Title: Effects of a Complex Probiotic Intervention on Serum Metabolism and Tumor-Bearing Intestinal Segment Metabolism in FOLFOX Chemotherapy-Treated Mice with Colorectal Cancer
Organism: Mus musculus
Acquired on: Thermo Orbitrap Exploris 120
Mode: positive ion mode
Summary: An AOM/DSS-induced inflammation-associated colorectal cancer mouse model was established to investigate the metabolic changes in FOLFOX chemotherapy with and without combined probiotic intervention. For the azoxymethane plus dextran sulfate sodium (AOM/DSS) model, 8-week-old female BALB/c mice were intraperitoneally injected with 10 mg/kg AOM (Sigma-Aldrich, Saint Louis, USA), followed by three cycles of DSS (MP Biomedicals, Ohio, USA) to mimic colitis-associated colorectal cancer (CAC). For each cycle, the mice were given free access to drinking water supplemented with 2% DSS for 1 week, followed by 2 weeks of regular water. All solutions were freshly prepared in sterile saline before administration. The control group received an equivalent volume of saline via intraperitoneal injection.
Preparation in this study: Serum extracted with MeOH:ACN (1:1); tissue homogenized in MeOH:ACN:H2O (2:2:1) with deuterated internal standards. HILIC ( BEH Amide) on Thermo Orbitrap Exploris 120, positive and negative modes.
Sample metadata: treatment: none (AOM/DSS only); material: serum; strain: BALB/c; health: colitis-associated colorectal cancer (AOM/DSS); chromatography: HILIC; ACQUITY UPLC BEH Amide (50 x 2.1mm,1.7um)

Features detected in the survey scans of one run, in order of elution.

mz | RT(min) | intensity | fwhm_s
870.539 | 0.58 | 1.4e6 | 3
85.287 | 0.58 | 1.4e6 | 2
870.693 | 0.58 | 1.2e6 | 3
88.510 | 0.59 | 2.4e6 | 3
842.662 | 0.59 | 1.7e6 | 3
762.542 | 0.59 | 1.6e6 | 2
85.399 | 0.59 | 1.3e6 | 2
302.305 | 0.59 | 1.3e6 | 5
738.543 | 0.59 | 1.2e6 | 3
202.652 | 0.59 | 1.2e6 | 3
802.668 | 0.59 | 9.8e5 | 5
90.403 | 0.60 | 2.1e6 | 3
88.958 | 0.60 | 1.4e6 | 4
195.645 | 0.60 | 1.2e6 | 3
87.736 | 0.61 | 2.0e6 | 3
740.560 | 0.61 | 1.2e6 | 4
196.652 | 0.61 | 1.2e6 | 3
754.538 | 0.61 | 1.0e6 | 5
718.574 | 0.62 | 3.3e6 | 7
85.843 | 0.62 | 3.1e6 | 4
726.539 | 0.62 | 2.7e6 | 5
189.645 | 0.62 | 2.6e6 | 3
86.728 | 0.62 | 1.8e6 | 4
85.955 | 0.62 | 1.6e6 | 3
828.611 | 0.62 | 1.5e6 | 4
784.078 | 0.62 | 1.1e6 | 5
728.561 | 0.63 | 2.6e6 | 8
84.062 | 0.63 | 2.2e6 | 4
771.065 | 0.63 | 2.0e6 | 5
770.062 | 0.63 | 1.7e6 | 5
190.148 | 0.63 | 1.3e6 | 3
189.767 | 0.63 | 1.3e6 | 4
731.577 | 0.63 | 1.3e6 | 8
766.536 | 0.63 | 1.1e6 | 5
716.557 | 0.63 | 9.2e5 | 5
193.098 | 0.63 | 8.5e5 | 3
88.503 | 0.63 | 7.1e5 | 7
700.527 | 0.65 | 2.5e6 | 5
764.524 | 0.65 | 1.1e6 | 5
82.729 | 0.65 | 9.8e5 | 5
755.542 | 0.65 | 8.5e5 | 6
757.592 | 0.65 | 8.3e5 | 6
564.360 | 0.65 | 8.0e5 | 8
81.731 | 0.66 | 2.8e6 | 5
740.518 | 0.66 | 1.1e6 | 6
1162.354 | 0.66 | 8.5e5 | 5
778.048 | 0.66 | 6.8e5 | 4
758.791 | 0.67 | 1.1e6 | 5
1149.353 | 0.67 | 8.3e5 | 3
168.065 | 0.67 | 6.7e5 | 8
730.575 | 0.68 | 3.3e6 | 8
702.538 | 0.68 | 1.8e6 | 7
86.096 | 0.68 | 1.4e6 | 7
742.537 | 0.68 | 9.0e5 | 5
366.336 | 0.68 | 5.2e5 | 3
767.579 | 0.68 | 4.8e5 | 5
429.784 | 0.68 | 4.3e5 | 2
716.523 | 0.69 | 2.8e6 | 5
150.058 | 0.69 | 2.4e6 | 4
718.537 | 0.69 | 1.7e6 | 5
266.186 | 0.69 | 1.6e6 | 5
1149.848 | 0.69 | 4.2e5 | 3
270.315 | 0.69 | 3.6e5 | 3
172.040 | 0.69 | 3.3e5 | 3
101.071 | 0.69 | 2.5e5 | 33
86.060 | 0.70 | 3.0e6 | 25
529.530 | 0.70 | 9.5e5 | 3
772.530 | 0.70 | 9.3e5 | 6
573.555 | 0.70 | 7.0e5 | 3
837.546 | 0.70 | 5.4e5 | 3
779.582 | 0.70 | 4.5e5 | 7
279.093 | 0.70 | 1.7e5 | 43
816.647 | 0.71 | 7.7e5 | 5
840.651 | 0.71 | 5.2e5 | 5
830.568 | 0.71 | 5.1e5 | 9
821.532 | 0.71 | 4.9e5 | 10
116.070 | 0.71 | 4.8e5 | 7
617.583 | 0.71 | 4.0e5 | 3
824.655 | 0.71 | 3.5e5 | 3
157.076 | 0.71 | 2.6e5 | 39
672.526 | 0.71 | 2.4e5 | 8
792.636 | 0.71 | 1.8e5 | 5
826.598 | 0.72 | 1.1e6 | 7
274.274 | 0.72 | 8.5e5 | 8
90.091 | 0.72 | 7.9e5 | 45
99.055 | 0.72 | 6.6e5 | 10
429.373 | 0.72 | 6.4e5 | 7
279.083 | 0.72 | 5.8e5 | 5
848.558 | 0.72 | 5.4e5 | 18
799.672 | 0.72 | 4.6e5 | 13
242.284 | 0.72 | 4.3e5 | 3
113.071 | 0.72 | 3.8e5 | 6
864.574 | 0.72 | 3.7e5 | 3
318.300 | 0.72 | 2.6e5 | 11
852.609 | 0.72 | 2.6e5 | 5
496.421 | 0.72 | 1.9e5 | 45
126.055 | 0.72 | 1.7e5 | 38
111.055 | 0.73 | 2.5e6 | 5
172.087 | 0.73 | 8.7e5 | 27
272.186 | 0.73 | 8.3e5 | 13
902.577 | 0.73 | 7.2e5 | 25
823.602 | 0.73 | 5.5e5 | 7
866.623 | 0.73 | 5.0e5 | 7
199.001 | 0.73 | 4.7e5 | 28
167.081 | 0.73 | 4.6e5 | 29
81.045 | 0.73 | 4.2e5 | 14
689.558 | 0.73 | 4.0e5 | 5
135.044 | 0.73 | 4.0e5 | 25
868.641 | 0.73 | 3.8e5 | 5
174.079 | 0.73 | 3.7e5 | 18
821.587 | 0.73 | 3.3e5 | 6
781.593 | 0.73 | 3.0e5 | 7
118.086 | 0.73 | 2.9e5 | 31
205.118 | 0.73 | 2.9e5 | 3
748.616 | 0.73 | 2.8e5 | 4
870.652 | 0.73 | 2.7e5 | 7
199.108 | 0.73 | 2.3e5 | 6
872.559 | 0.73 | 1.9e5 | 6
783.071 | 0.73 | 1.7e5 | 5
218.092 | 0.74 | 3.3e6 | 26
169.076 | 0.74 | 2.9e6 | 33
108.056 | 0.74 | 1.5e6 | 28
178.071 | 0.74 | 1.1e6 | 31
158.060 | 0.74 | 1.0e6 | 28
130.086 | 0.74 | 7.6e5 | 7
170.071 | 0.74 | 6.8e5 | 29
171.092 | 0.74 | 6.6e5 | 23
99.092 | 0.74 | 6.6e5 | 21
149.071 | 0.74 | 5.8e5 | 17
140.118 | 0.74 | 4.3e5 | 32
252.159 | 0.74 | 4.2e5 | 8
242.114 | 0.74 | 3.8e5 | 4
147.055 | 0.74 | 3.6e5 | 29
246.134 | 0.74 | 3.5e5 | 9
394.295 | 0.74 | 3.5e5 | 4
150.055 | 0.74 | 3.4e5 | 19
208.133 | 0.74 | 3.3e5 | 6
317.213 | 0.74 | 3.2e5 | 10
219.077 | 0.74 | 3.1e5 | 26
731.610 | 0.74 | 2.8e5 | 11
685.204 | 0.74 | 2.6e5 | 61
161.044 | 0.74 | 2.5e5 | 18
144.102 | 0.74 | 2.0e5 | 16
171.055 | 0.74 | 1.6e5 | 26
758.224 | 0.74 | 1.5e5 | 11
226.180 | 0.76 | 2.9e6 | 4
244.191 | 0.76 | 2.5e6 | 4
266.173 | 0.76 | 6.8e5 | 4
180.175 | 0.76 | 6.4e5 | 4
198.185 | 0.76 | 5.9e5 | 4
177.066 | 0.76 | 4.5e5 | 28
72.081 | 0.76 | 3.9e5 | 33
140.082 | 0.76 | 3.3e5 | 4
289.248 | 0.76 | 2.9e5 | 3
234.149 | 0.76 | 2.6e5 | 4
845.532 | 0.76 | 2.4e5 | 8
796.076 | 0.76 | 2.2e5 | 5
288.253 | 0.76 | 1.9e5 | 8
124.087 | 0.76 | 1.6e5 | 19
309.124 | 0.76 | 1.6e5 | 28
175.087 | 0.77 | 1.4e6 | 24
207.076 | 0.77 | 4.7e5 | 18
300.290 | 0.77 | 4.2e5 | 4
122.071 | 0.77 | 3.6e5 | 31
903.580 | 0.77 | 3.2e5 | 24
132.102 | 0.77 | 3.1e5 | 33
627.534 | 0.77 | 3.0e5 | 24
137.071 | 0.77 | 2.9e5 | 20
97.040 | 0.77 | 2.8e5 | 32
143.034 | 0.77 | 2.5e5 | 19
199.180 | 0.77 | 2.3e5 | 33
162.055 | 0.77 | 2.1e5 | 13
102.055 | 0.77 | 2.0e5 | 29
251.103 | 0.77 | 1.7e5 | 4
452.395 | 0.77 | 1.4e5 | 45
230.248 | 0.78 | 2.7e6 | 5
125.071 | 0.78 | 8.5e5 | 35
191.081 | 0.78 | 7.4e5 | 29
167.093 | 0.78 | 7.1e5 | 5
122.081 | 0.78 | 6.4e5 | 33
795.571 | 0.78 | 6.1e5 | 11
842.625 | 0.78 | 5.7e5 | 9
146.060 | 0.78 | 3.9e5 | 30
500.305 | 0.78 | 3.9e5 | 13
793.554 | 0.78 | 3.6e5 | 10
828.553 | 0.78 | 3.2e5 | 17
411.322 | 0.78 | 3.0e5 | 16
493.293 | 0.78 | 2.4e5 | 17
612.183 | 0.78 | 2.2e5 | 57
337.274 | 0.78 | 2.0e5 | 7
865.528 | 0.78 | 2.0e5 | 15
304.108 | 0.78 | 1.9e5 | 29
320.103 | 0.78 | 1.8e5 | 23
283.175 | 0.78 | 1.7e5 | 10
249.185 | 0.78 | 1.5e5 | 6
850.564 | 0.78 | 1.5e5 | 5
114.055 | 0.78 | 1.4e5 | 26
1003.685 | 0.78 | 1.1e5 | 4
802.592 | 0.79 | 1.2e6 | 11
171.149 | 0.79 | 7.2e5 | 45
